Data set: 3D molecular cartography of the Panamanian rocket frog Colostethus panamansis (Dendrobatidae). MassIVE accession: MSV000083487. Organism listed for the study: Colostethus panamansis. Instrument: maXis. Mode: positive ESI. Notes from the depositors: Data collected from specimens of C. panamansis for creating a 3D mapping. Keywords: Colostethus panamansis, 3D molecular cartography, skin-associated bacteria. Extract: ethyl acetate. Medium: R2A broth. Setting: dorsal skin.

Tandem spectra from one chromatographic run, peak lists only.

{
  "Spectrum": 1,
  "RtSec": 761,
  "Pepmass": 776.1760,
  "mz": [223.063, 225.040, 281.048, 285.009, 299.058, 300.064, 355.070, 356.069, 357.072, 359.029, 361.030, 371.098, 429.085, 430.086],
  "intensity": [42, 20, 19, 33, 39, 25, 100, 31, 16, 43, 13, 22, 28, 14]
}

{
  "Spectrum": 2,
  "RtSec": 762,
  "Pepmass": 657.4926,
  "mz": [114.055, 131.081, 132.084, 233.228, 251.237, 363.300, 381.310, 382.314, 383.322, 396.330, 399.316, 478.260, 601.466, 655.230],
  "intensity": [28, 100, 9, 13, 13, 8, 45, 23, 9, 9, 25, 8, 9, 7]
}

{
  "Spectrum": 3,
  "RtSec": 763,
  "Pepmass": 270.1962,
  "mz": [98.060, 116.109, 126.094, 140.105, 141.109, 150.094, 166.123, 167.117, 168.100, 169.084, 207.147, 225.159, 226.147],
  "intensity": [9, 4, 8, 17, 6, 6, 5, 13, 37, 7, 18, 100, 20]
}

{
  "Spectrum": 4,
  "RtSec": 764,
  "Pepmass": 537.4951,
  "mz": [225.043, 254.251, 281.291, 282.280, 283.281, 299.308, 300.310, 310.307, 370.236],
  "intensity": [5, 11, 19, 100, 30, 18, 5, 12, 7]
}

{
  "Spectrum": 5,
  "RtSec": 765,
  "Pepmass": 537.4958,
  "mz": [133.997, 253.265, 254.241, 281.289, 282.280, 283.284, 284.289, 299.303, 312.317, 478.262],
  "intensity": [4, 4, 6, 14, 100, 36, 6, 24, 4, 5]
}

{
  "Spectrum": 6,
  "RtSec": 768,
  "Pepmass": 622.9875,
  "mz": [115.085, 131.083, 290.920, 331.952, 393.969, 395.967, 413.977, 415.979, 455.996, 475.994, 477.983, 540.008, 558.018, 559.024],
  "intensity": [14, 15, 11, 19, 52, 13, 13, 12, 14, 31, 38, 100, 49, 11]
}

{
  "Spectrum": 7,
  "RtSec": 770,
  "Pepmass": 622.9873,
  "mz": [131.080, 193.080, 287.946, 331.950, 393.965, 394.971, 413.978, 415.974, 455.983, 457.996, 475.988, 477.985, 540.006, 558.015],
  "intensity": [10, 12, 16, 18, 13, 15, 23, 15, 15, 12, 19, 34, 100, 23]
}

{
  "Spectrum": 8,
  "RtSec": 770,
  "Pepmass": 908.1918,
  "mz": [167.058, 225.040, 239.094, 240.095, 299.061, 300.062, 341.018, 355.069, 356.070, 357.068, 359.031, 429.088, 430.087, 431.084],
  "intensity": [25, 34, 92, 30, 65, 22, 18, 98, 58, 18, 73, 100, 41, 24]
}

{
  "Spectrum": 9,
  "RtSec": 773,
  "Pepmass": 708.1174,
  "mz": [223.062, 225.061, 299.063, 301.060, 355.069, 356.071, 357.067, 358.065, 361.023, 371.098, 372.100, 373.101, 431.087, 432.091],
  "intensity": [39, 30, 29, 35, 59, 68, 100, 43, 40, 32, 31, 63, 35, 35]
}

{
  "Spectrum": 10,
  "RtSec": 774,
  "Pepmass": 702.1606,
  "mz": [167.055, 223.063, 225.043, 285.009, 299.061, 300.062, 303.020, 355.070, 356.069, 357.067, 359.028, 360.029, 371.100, 429.089],
  "intensity": [13, 41, 22, 31, 59, 18, 12, 100, 31, 16, 47, 14, 20, 20]
}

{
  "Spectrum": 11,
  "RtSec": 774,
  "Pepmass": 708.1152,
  "mz": [223.062, 225.042, 285.011, 299.060, 300.061, 301.061, 302.060, 355.067, 356.070, 357.068, 358.066, 359.074, 361.030, 373.103],
  "intensity": [37, 23, 24, 56, 47, 61, 31, 66, 55, 100, 59, 24, 50, 34]
}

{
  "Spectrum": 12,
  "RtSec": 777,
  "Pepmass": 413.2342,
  "mz": [123.041, 171.005, 187.116, 189.018, 301.142, 302.144, 303.149, 319.151, 410.478],
  "intensity": [5, 6, 4, 53, 100, 22, 5, 7, 4]
}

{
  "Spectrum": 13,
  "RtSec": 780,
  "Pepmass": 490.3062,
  "mz": [137.103, 225.185, 249.067, 251.128, 305.133, 306.138, 361.191, 362.195, 377.188, 417.258, 418.257, 444.364, 473.318, 488.361],
  "intensity": [6, 8, 11, 10, 23, 7, 100, 26, 6, 28, 13, 9, 11, 6]
}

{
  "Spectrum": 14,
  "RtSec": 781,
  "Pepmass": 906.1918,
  "mz": [167.054, 225.042, 239.094, 240.096, 299.061, 300.064, 355.068, 356.068, 357.067, 359.028, 360.029, 429.087, 430.088, 431.085],
  "intensity": [29, 32, 73, 17, 62, 18, 100, 28, 18, 64, 20, 90, 32, 18]
}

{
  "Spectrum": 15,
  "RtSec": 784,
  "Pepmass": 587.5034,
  "mz": [97.060, 118.123, 123.041, 124.048, 124.125, 195.108, 209.082, 251.031, 295.191, 399.181, 532.509, 557.999, 585.484, 585.528],
  "intensity": [39, 36, 47, 43, 39, 39, 86, 38, 45, 39, 39, 38, 100, 65]
}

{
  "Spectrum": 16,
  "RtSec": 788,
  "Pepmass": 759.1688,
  "mz": [167.055, 225.044, 239.093, 281.049, 299.061, 300.060, 301.061, 355.074, 359.030, 361.024, 415.037, 416.040, 429.088, 503.108],
  "intensity": [62, 20, 47, 29, 100, 24, 30, 26, 63, 17, 20, 20, 23, 20]
}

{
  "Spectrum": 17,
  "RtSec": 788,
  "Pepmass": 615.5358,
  "mz": [107.093, 109.098, 115.072, 116.994, 155.066, 217.105, 223.068, 225.044, 235.057, 348.965, 495.338, 545.354, 559.520, 560.526],
  "intensity": [23, 23, 21, 19, 23, 21, 27, 19, 24, 21, 20, 21, 100, 27]
}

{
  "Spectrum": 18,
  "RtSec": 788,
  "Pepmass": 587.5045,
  "mz": [113.060, 188.118, 192.190, 261.094, 267.006, 293.028, 323.138, 344.187, 499.397, 531.478, 567.505, 584.613, 585.481, 585.544],
  "intensity": [32, 36, 36, 34, 38, 34, 43, 36, 36, 69, 48, 41, 100, 73]
}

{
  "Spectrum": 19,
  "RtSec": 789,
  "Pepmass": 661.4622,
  "mz": [131.079, 179.054, 181.081, 224.138, 381.312, 382.318, 403.293, 404.294, 421.307, 496.285, 543.316, 605.253, 658.543, 659.413],
  "intensity": [29, 8, 10, 8, 8, 12, 100, 37, 10, 8, 7, 8, 10, 8]
}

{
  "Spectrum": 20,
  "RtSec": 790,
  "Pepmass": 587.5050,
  "mz": [164.992, 186.041, 217.121, 241.013, 243.952, 245.074, 247.184, 330.197, 344.196, 359.183, 472.426, 585.442, 585.517, 585.558],
  "intensity": [74, 85, 76, 92, 76, 76, 99, 74, 72, 76, 97, 83, 91, 100]
}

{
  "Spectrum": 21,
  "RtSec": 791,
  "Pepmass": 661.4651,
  "mz": [131.083, 153.061, 382.316, 403.293, 404.294, 405.300, 421.297, 495.254, 601.526],
  "intensity": [6, 4, 5, 100, 20, 9, 4, 5, 5]
}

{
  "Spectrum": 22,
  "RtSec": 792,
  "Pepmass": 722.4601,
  "mz": [117.090, 175.131, 200.116, 203.124, 233.170, 261.166, 345.175, 452.318, 607.393, 661.513, 662.519, 663.451, 663.521, 720.543],
  "intensity": [10, 10, 7, 12, 11, 7, 5, 5, 5, 100, 67, 6, 21, 6]
}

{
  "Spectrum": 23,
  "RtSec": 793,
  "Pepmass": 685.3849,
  "mz": [131.008, 131.079, 133.083, 153.050, 186.109, 287.194, 359.029, 364.284, 367.167, 441.199, 569.326, 625.273, 639.531, 683.560],
  "intensity": [70, 60, 64, 57, 79, 100, 68, 68, 60, 91, 62, 77, 57, 58]
}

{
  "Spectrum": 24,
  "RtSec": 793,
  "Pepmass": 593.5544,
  "mz": [97.102, 163.071, 282.271, 309.324, 310.084, 310.309, 311.315, 327.334, 328.336, 539.268, 591.373],
  "intensity": [6, 4, 4, 15, 4, 100, 26, 26, 10, 5, 5]
}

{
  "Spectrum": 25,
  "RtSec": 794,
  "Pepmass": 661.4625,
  "mz": [403.293, 404.294, 495.271, 551.330],
  "intensity": [100, 33, 6, 5]
}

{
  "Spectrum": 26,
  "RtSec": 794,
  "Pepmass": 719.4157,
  "mz": [403.292, 661.512, 662.518, 663.521],
  "intensity": [19, 100, 30, 11]
}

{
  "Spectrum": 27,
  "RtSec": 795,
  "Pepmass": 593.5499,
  "mz": [309.324, 310.311, 311.312, 312.318, 327.336, 328.336],
  "intensity": [22, 100, 16, 5, 14, 8]
}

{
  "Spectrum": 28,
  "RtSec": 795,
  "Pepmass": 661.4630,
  "mz": [403.293, 404.298, 495.267, 496.269, 551.328],
  "intensity": [100, 29, 13, 4, 8]
}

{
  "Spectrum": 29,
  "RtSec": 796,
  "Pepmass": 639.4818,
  "mz": [131.081, 132.086, 363.299, 381.310, 382.314, 399.322],
  "intensity": [100, 7, 13, 66, 12, 16]
}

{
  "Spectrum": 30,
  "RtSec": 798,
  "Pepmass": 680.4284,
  "mz": [227.198, 439.203, 440.210, 495.264, 496.267, 497.270, 551.326, 552.333, 607.391, 608.392, 609.399, 663.452, 664.457, 665.461],
  "intensity": [8, 26, 6, 98, 25, 6, 100, 34, 82, 29, 9, 46, 23, 7]
}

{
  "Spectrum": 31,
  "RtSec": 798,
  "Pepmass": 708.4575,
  "mz": [349.221, 439.203, 440.186, 495.263, 496.264, 551.328, 552.329, 553.334, 607.389, 608.395, 609.394, 663.450, 664.455, 665.447],
  "intensity": [4, 14, 5, 94, 16, 100, 41, 8, 88, 37, 16, 68, 32, 5]
}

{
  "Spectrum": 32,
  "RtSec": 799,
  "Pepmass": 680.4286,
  "mz": [439.204, 440.207, 495.264, 496.266, 497.270, 551.327, 552.330, 553.333, 607.389, 608.392, 609.393, 663.452, 664.455],
  "intensity": [25, 7, 100, 28, 5, 95, 33, 8, 72, 31, 6, 42, 20]
}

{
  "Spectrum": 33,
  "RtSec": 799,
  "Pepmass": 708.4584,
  "mz": [439.205, 495.264, 496.268, 497.266, 551.326, 552.332, 553.331, 607.388, 608.390, 609.393, 663.454, 664.456, 665.461],
  "intensity": [14, 69, 23, 4, 100, 24, 5, 72, 38, 8, 57, 25, 9]
}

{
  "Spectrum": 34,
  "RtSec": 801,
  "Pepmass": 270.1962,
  "mz": [98.058, 126.092, 140.106, 141.109, 167.117, 168.102, 169.105, 207.146, 224.123, 225.160, 226.153, 227.150, 230.141],
  "intensity": [5, 8, 21, 5, 22, 27, 9, 16, 5, 100, 21, 4, 5]
}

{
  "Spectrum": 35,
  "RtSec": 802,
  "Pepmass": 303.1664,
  "mz": [123.086, 151.151, 161.123, 167.993, 175.112, 200.088, 217.165, 219.178, 243.069, 250.123, 261.160],
  "intensity": [74, 46, 50, 51, 59, 43, 50, 49, 43, 57, 100]
}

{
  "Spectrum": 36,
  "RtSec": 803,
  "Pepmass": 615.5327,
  "mz": [139.149, 141.086, 215.107, 217.096, 299.053, 303.190, 365.158, 371.305, 518.281, 559.527, 568.435, 572.533, 613.503, 613.848],
  "intensity": [50, 47, 50, 42, 47, 75, 52, 63, 45, 85, 46, 44, 100, 45]
}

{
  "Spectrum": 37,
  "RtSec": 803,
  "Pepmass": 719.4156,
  "mz": [403.293, 495.264, 551.323, 661.513, 662.515, 663.514],
  "intensity": [15, 12, 8, 100, 37, 8]
}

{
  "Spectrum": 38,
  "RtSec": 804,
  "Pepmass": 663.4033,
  "mz": [383.139, 403.291, 404.295, 439.203, 495.264, 496.270, 551.328, 552.330, 607.393, 608.389, 661.511],
  "intensity": [5, 61, 17, 15, 43, 14, 22, 7, 12, 5, 100]
}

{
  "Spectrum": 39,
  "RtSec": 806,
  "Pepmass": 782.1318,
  "mz": [223.064, 225.044, 287.008, 299.064, 300.059, 301.058, 355.068, 356.070, 357.068, 358.067, 360.027, 361.027, 372.102, 431.088],
  "intensity": [44, 48, 53, 72, 67, 49, 63, 80, 100, 57, 35, 49, 34, 41]
}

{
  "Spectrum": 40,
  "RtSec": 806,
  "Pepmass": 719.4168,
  "mz": [124.085, 150.165, 293.182, 399.214, 403.291, 404.283, 415.333, 495.268, 551.321, 660.842, 661.511, 662.516, 663.510, 716.436],
  "intensity": [4, 5, 5, 5, 21, 8, 5, 6, 9, 5, 100, 75, 14, 7]
}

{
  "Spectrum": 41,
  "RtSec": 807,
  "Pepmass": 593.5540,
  "mz": [309.324, 310.309, 311.312, 327.336, 328.341],
  "intensity": [20, 100, 22, 19, 7]
}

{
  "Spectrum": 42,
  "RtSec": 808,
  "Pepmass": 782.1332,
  "mz": [167.051, 223.064, 225.058, 286.012, 299.064, 300.072, 355.064, 356.069, 357.062, 358.061, 361.020, 373.091, 431.081, 662.526],
  "intensity": [16, 22, 26, 16, 38, 16, 31, 45, 100, 24, 20, 22, 18, 17]
}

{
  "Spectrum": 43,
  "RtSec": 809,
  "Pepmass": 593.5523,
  "mz": [282.279, 309.326, 310.311, 311.313, 327.338, 328.335],
  "intensity": [8, 18, 100, 15, 20, 8]
}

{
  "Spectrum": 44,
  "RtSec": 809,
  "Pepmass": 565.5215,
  "mz": [195.061, 209.115, 282.279, 283.281, 291.207, 296.298, 299.304, 303.188, 309.323, 310.308, 311.313, 327.331, 447.374, 563.556],
  "intensity": [7, 7, 65, 9, 10, 7, 17, 23, 8, 100, 17, 14, 7, 7]
}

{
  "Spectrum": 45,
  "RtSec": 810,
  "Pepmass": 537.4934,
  "mz": [166.085, 281.135, 281.293, 282.275, 283.283, 299.306, 303.189, 308.103, 310.305, 363.179, 364.181, 416.391, 461.263, 499.324],
  "intensity": [7, 7, 23, 100, 12, 22, 8, 8, 8, 7, 9, 7, 11, 8]
}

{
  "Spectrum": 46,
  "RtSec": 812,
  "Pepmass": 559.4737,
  "mz": [107.088, 149.146, 171.117, 175.086, 183.071, 187.134, 189.010, 196.860, 197.112, 209.075, 279.122, 395.197, 477.179, 557.428],
  "intensity": [71, 91, 67, 99, 81, 66, 73, 66, 68, 89, 64, 70, 72, 100]
}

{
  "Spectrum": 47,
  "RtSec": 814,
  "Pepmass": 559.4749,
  "mz": [133.078, 179.075, 187.147, 236.096, 299.059, 299.142, 323.154, 441.038, 442.297, 445.390, 499.451, 541.276, 557.387, 557.455],
  "intensity": [52, 49, 63, 46, 50, 49, 63, 51, 64, 52, 47, 45, 46, 100]
}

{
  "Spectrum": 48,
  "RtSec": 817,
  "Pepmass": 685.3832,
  "mz": [167.058, 225.041, 237.110, 239.096, 299.062, 341.017, 355.066, 356.072, 359.025, 360.024, 361.026, 418.994, 429.087, 431.098],
  "intensity": [27, 28, 26, 98, 52, 31, 38, 27, 100, 25, 35, 41, 57, 37]
}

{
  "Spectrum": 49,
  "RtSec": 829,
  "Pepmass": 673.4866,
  "mz": [119.086, 149.129, 153.091, 191.105, 203.089, 291.122, 368.997, 403.277, 548.971, 557.462, 615.577, 616.583, 670.400, 671.475],
  "intensity": [11, 9, 6, 7, 6, 6, 6, 8, 6, 6, 100, 53, 7, 7]
}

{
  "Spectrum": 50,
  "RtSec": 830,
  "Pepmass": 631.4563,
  "mz": [101.069, 123.045, 197.075, 237.108, 277.080, 285.002, 299.061, 356.074, 377.192, 387.296, 389.278, 390.283, 403.290, 629.523],
  "intensity": [11, 10, 17, 12, 10, 12, 12, 13, 11, 45, 43, 14, 16, 100]
}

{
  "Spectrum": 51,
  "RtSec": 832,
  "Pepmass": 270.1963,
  "mz": [98.061, 126.094, 140.106, 167.124, 168.102, 169.089, 169.099, 173.092, 179.118, 207.150, 224.135, 225.159, 226.151],
  "intensity": [13, 9, 15, 9, 57, 5, 6, 5, 7, 18, 4, 100, 16]
}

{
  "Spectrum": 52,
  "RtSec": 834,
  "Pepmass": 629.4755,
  "mz": [131.037, 137.074, 212.973, 225.033, 227.039, 256.832, 299.061, 325.127, 355.067, 373.279, 387.301, 388.305, 389.290, 627.487],
  "intensity": [17, 19, 15, 15, 21, 16, 17, 17, 22, 30, 100, 54, 26, 22]
}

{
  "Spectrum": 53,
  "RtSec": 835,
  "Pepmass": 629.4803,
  "mz": [137.057, 167.055, 217.101, 223.062, 251.122, 283.267, 299.058, 300.057, 373.282, 387.297, 388.290, 389.275, 390.283, 421.164],
  "intensity": [9, 15, 10, 9, 11, 9, 10, 10, 12, 100, 9, 18, 10, 10]
}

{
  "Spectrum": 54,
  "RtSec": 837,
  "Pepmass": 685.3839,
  "mz": [101.071, 111.080, 195.100, 299.060, 325.133, 387.293, 387.343, 414.192, 507.281, 629.520, 629.586, 630.529, 683.456, 683.635],
  "intensity": [17, 21, 17, 15, 15, 49, 19, 16, 17, 100, 36, 46, 17, 19]
}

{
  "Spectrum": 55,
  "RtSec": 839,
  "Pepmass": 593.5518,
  "mz": [137.055, 265.094, 309.324, 310.309, 311.313, 327.335, 328.346, 591.472],
  "intensity": [4, 4, 10, 100, 26, 30, 6, 8]
}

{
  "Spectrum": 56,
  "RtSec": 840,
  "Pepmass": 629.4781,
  "mz": [123.041, 131.010, 196.074, 209.072, 237.112, 270.142, 270.961, 285.001, 374.281, 387.294, 388.297, 424.279, 511.155, 573.510],
  "intensity": [5, 6, 5, 7, 8, 5, 6, 6, 5, 100, 18, 7, 7, 5]
}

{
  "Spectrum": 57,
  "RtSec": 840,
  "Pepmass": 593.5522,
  "mz": [124.091, 197.078, 293.139, 303.193, 309.320, 310.309, 311.313, 312.317, 327.334, 328.335, 355.359, 424.277, 590.473, 591.478],
  "intensity": [5, 5, 6, 4, 6, 100, 30, 8, 33, 13, 5, 4, 13, 7]
}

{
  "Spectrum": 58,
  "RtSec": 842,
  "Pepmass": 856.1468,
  "mz": [225.046, 285.009, 286.011, 299.064, 300.061, 355.071, 356.069, 357.065, 358.063, 359.027, 360.030, 361.024, 373.091, 374.096],
  "intensity": [32, 33, 24, 50, 24, 75, 43, 100, 49, 43, 36, 29, 26, 26]
}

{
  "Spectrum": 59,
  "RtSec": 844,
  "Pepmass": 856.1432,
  "mz": [225.041, 285.008, 299.062, 355.069, 356.063, 357.068, 359.026, 359.064, 360.024, 361.030, 371.098, 373.093, 430.092, 431.092],
  "intensity": [28, 19, 22, 49, 33, 100, 31, 36, 23, 31, 21, 24, 23, 29]
}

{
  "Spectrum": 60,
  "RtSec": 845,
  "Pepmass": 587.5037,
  "mz": [123.082, 124.087, 125.101, 132.989, 175.045, 177.115, 216.922, 223.095, 279.119, 317.204, 321.163, 390.002, 424.281, 585.527],
  "intensity": [38, 36, 46, 64, 38, 50, 80, 38, 38, 100, 40, 38, 38, 65]
}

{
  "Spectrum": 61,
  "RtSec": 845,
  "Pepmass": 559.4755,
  "mz": [117.091, 216.921, 218.918, 226.950, 228.918, 423.136, 424.274, 425.280, 439.363, 441.263, 492.266, 514.345, 557.439, 557.493],
  "intensity": [28, 24, 25, 52, 27, 22, 100, 51, 22, 24, 35, 25, 26, 25]
}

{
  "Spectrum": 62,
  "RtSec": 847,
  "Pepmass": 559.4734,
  "mz": [158.964, 183.016, 216.922, 226.950, 234.938, 316.877, 343.315, 424.280, 425.280, 492.281, 516.329, 530.274, 557.441, 557.717],
  "intensity": [46, 17, 60, 100, 15, 19, 22, 64, 47, 17, 18, 17, 89, 15]
}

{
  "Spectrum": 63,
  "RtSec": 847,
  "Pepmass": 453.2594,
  "mz": [128.030, 131.004, 145.063, 209.082, 251.033, 261.071, 315.185, 317.202, 366.258, 367.277, 384.248, 393.189, 435.298, 436.283],
  "intensity": [25, 22, 24, 31, 47, 20, 31, 50, 100, 31, 23, 23, 48, 21]
}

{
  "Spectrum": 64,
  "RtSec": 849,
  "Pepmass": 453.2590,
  "mz": [151.067, 227.069, 243.080, 251.031, 265.155, 317.205, 318.210, 366.260, 367.266, 377.226, 398.262, 424.285, 435.281, 436.282],
  "intensity": [8, 16, 10, 31, 8, 17, 9, 100, 12, 9, 8, 7, 17, 8]
}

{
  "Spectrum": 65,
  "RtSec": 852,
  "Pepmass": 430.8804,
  "mz": [106.051, 107.089, 145.060, 158.964, 159.964, 210.184, 226.951, 227.953, 233.223, 252.263, 280.266, 281.265, 413.301, 428.305],
  "intensity": [14, 10, 36, 100, 9, 10, 50, 12, 13, 12, 14, 9, 11, 11]
}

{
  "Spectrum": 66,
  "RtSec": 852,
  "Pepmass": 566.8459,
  "mz": [158.963, 226.951, 227.954, 282.279, 283.285, 299.311, 310.314, 311.307, 427.254],
  "intensity": [41, 100, 9, 11, 5, 5, 16, 5, 5]
}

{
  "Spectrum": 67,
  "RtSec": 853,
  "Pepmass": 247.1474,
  "mz": [108.070, 123.086, 124.086, 125.088, 148.089, 149.091, 159.098, 162.109, 165.116, 188.139, 189.110, 204.148],
  "intensity": [6, 5, 100, 17, 17, 6, 6, 5, 6, 5, 7, 4]
}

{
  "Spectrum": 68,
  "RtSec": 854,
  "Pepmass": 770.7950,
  "mz": [158.965, 226.951, 294.939, 362.927, 430.913],
  "intensity": [13, 100, 6, 17, 10]
}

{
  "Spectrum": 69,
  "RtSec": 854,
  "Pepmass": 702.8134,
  "mz": [158.963, 226.951, 294.937, 362.923],
  "intensity": [15, 100, 6, 12]
}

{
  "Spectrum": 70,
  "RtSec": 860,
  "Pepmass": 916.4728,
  "mz": [103.123, 111.044, 199.097, 213.113, 217.107, 287.147, 301.164, 302.165, 315.177, 517.388, 535.397, 553.403, 571.415, 914.461],
  "intensity": [69, 37, 29, 39, 37, 30, 100, 17, 30, 14, 16, 19, 13, 14]
}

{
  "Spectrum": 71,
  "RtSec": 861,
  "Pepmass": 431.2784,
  "mz": [106.050, 116.035, 135.113, 143.047, 145.062, 163.069, 210.187, 222.148, 251.231, 280.264, 298.275, 326.269, 388.175, 395.290],
  "intensity": [61, 10, 12, 9, 100, 17, 11, 9, 28, 39, 11, 17, 13, 22]
}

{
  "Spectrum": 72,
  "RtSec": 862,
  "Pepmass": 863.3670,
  "mz": [111.043, 129.053, 185.079, 199.098, 203.087, 217.108, 273.131, 287.144, 301.164, 639.323, 639.824, 720.360, 727.864, 775.386],
  "intensity": [100, 45, 72, 85, 46, 92, 89, 39, 75, 47, 39, 37, 40, 35]
}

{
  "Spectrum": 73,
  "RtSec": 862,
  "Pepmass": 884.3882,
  "mz": [111.044, 129.055, 185.076, 199.095, 213.110, 217.106, 287.147, 301.165, 734.367, 734.873, 789.383, 789.885, 790.401, 833.408],
  "intensity": [85, 34, 27, 95, 65, 68, 66, 100, 34, 29, 33, 32, 22, 42]
}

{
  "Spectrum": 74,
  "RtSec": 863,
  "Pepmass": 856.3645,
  "mz": [111.045, 129.054, 199.094, 213.117, 217.102, 273.134, 287.148, 301.163, 720.860, 775.368, 789.386, 791.391, 812.388, 819.398],
  "intensity": [100, 53, 95, 21, 60, 68, 47, 39, 23, 21, 25, 21, 26, 22]
}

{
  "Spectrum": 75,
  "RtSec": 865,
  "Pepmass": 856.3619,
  "mz": [111.042, 181.084, 185.078, 199.097, 213.113, 217.107, 273.133, 287.148, 301.166, 713.842, 720.865, 789.391, 819.399, 819.893],
  "intensity": [60, 21, 48, 33, 19, 100, 29, 26, 35, 27, 29, 24, 23, 24]
}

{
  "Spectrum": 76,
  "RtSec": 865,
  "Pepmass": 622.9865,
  "mz": [289.942, 331.953, 351.959, 393.968, 395.968, 413.975, 415.973, 455.983, 457.982, 475.991, 477.989, 540.006, 541.008, 558.016],
  "intensity": [10, 11, 10, 21, 6, 13, 13, 13, 9, 24, 34, 100, 15, 37]
}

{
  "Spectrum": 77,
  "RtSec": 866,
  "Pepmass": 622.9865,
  "mz": [289.944, 331.954, 351.960, 353.959, 393.969, 413.977, 415.974, 455.984, 475.994, 477.989, 478.969, 540.004, 541.005, 558.015],
  "intensity": [10, 15, 10, 7, 21, 10, 12, 24, 22, 41, 7, 100, 13, 33]
}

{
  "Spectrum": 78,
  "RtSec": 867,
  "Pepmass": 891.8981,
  "mz": [111.044, 129.053, 181.085, 185.081, 199.095, 213.112, 217.105, 231.125, 287.148, 301.162, 315.180, 741.376, 783.424, 789.397],
  "intensity": [91, 27, 30, 28, 55, 100, 42, 29, 44, 82, 28, 35, 27, 60]
}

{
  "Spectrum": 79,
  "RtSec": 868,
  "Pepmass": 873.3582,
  "mz": [111.046, 185.078, 199.097, 213.111, 217.105, 273.134, 287.146, 301.165, 734.374, 762.394, 789.399, 870.433, 870.941, 871.451],
  "intensity": [48, 42, 57, 22, 49, 30, 25, 23, 20, 17, 43, 81, 100, 47]
}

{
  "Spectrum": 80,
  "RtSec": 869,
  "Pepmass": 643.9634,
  "mz": [114.054, 131.081, 149.092, 237.221, 366.329, 367.294, 368.296, 381.311, 382.312, 383.321, 385.307, 399.325, 400.322, 641.540],
  "intensity": [10, 100, 14, 9, 9, 80, 16, 60, 16, 10, 30, 27, 16, 25]
}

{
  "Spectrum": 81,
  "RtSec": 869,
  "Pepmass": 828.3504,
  "mz": [111.042, 129.057, 185.080, 203.090, 217.107, 273.127, 395.709, 639.328, 690.846, 692.340, 692.849, 720.366, 771.431, 791.899],
  "intensity": [27, 32, 69, 31, 100, 39, 24, 27, 23, 54, 27, 31, 24, 26]
}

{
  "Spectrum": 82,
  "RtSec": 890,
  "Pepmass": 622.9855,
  "mz": [274.931, 311.945, 331.952, 351.960, 393.971, 413.975, 415.973, 455.985, 457.983, 475.993, 477.988, 540.005, 541.007, 558.016],
  "intensity": [6, 6, 17, 10, 24, 19, 14, 20, 7, 18, 40, 100, 13, 33]
}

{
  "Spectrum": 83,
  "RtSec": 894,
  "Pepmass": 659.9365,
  "mz": [114.055, 131.083, 132.066, 133.090, 140.066, 181.160, 381.303, 382.312, 389.720, 399.325, 436.257, 593.249, 621.611, 657.540],
  "intensity": [10, 100, 23, 10, 8, 9, 48, 21, 9, 26, 8, 9, 8, 17]
}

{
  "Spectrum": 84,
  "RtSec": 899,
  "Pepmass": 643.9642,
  "mz": [131.078, 132.088, 216.929, 224.010, 348.656, 367.295, 370.895, 378.977, 454.251, 498.704, 502.198, 534.708, 587.720, 610.938],
  "intensity": [100, 47, 41, 41, 48, 54, 43, 41, 52, 41, 49, 48, 38, 44]
}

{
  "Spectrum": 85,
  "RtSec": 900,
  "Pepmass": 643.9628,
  "mz": [107.086, 131.080, 317.280, 350.265, 367.299, 425.783, 492.779, 511.724, 513.004, 530.695, 540.022, 557.152, 602.021, 637.968],
  "intensity": [50, 52, 45, 40, 67, 33, 37, 34, 36, 32, 39, 41, 100, 33]
}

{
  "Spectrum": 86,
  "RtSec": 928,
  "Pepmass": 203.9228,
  "mz": [98.968, 130.926, 134.958, 138.970, 146.980, 149.905, 165.922, 167.914, 168.914, 177.915, 185.925, 186.934, 186.996, 202.139],
  "intensity": [34, 31, 37, 33, 37, 41, 40, 87, 52, 32, 69, 100, 41, 35]
}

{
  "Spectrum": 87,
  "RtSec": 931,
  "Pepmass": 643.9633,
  "mz": [151.148, 187.056, 209.978, 228.868, 350.284, 415.231, 465.781, 472.370, 480.725, 484.828, 586.689, 602.021, 603.024, 637.989],
  "intensity": [28, 24, 21, 20, 22, 22, 30, 21, 20, 21, 22, 100, 24, 22]
}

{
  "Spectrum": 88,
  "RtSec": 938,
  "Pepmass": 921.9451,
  "mz": [140.072, 229.827, 301.077, 365.144, 532.746, 611.668, 622.020, 624.340, 633.341, 647.299, 678.007, 823.622, 830.032, 921.940],
  "intensity": [35, 36, 42, 39, 57, 40, 100, 35, 47, 33, 37, 33, 39, 74]
}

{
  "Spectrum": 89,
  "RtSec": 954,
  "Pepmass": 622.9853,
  "mz": [269.937, 331.955, 351.960, 353.955, 393.971, 413.977, 415.972, 455.985, 457.982, 475.992, 477.988, 540.005, 541.010, 558.018],
  "intensity": [7, 12, 10, 7, 26, 16, 16, 23, 6, 22, 43, 100, 13, 32]
}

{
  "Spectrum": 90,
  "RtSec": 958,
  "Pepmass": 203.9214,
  "mz": [97.941, 98.958, 136.054, 149.908, 150.917, 160.910, 166.947, 167.917, 168.930, 169.947, 175.045, 177.915, 185.927, 186.934],
  "intensity": [17, 12, 16, 31, 13, 15, 13, 100, 38, 13, 12, 19, 45, 46]
}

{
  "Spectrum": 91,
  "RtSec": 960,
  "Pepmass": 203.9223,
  "mz": [142.094, 149.905, 150.957, 158.932, 167.915, 168.926, 177.908, 182.942, 183.905, 184.955, 185.136, 185.929, 186.939, 188.105],
  "intensity": [15, 67, 18, 38, 52, 72, 22, 17, 16, 21, 23, 100, 16, 15]
}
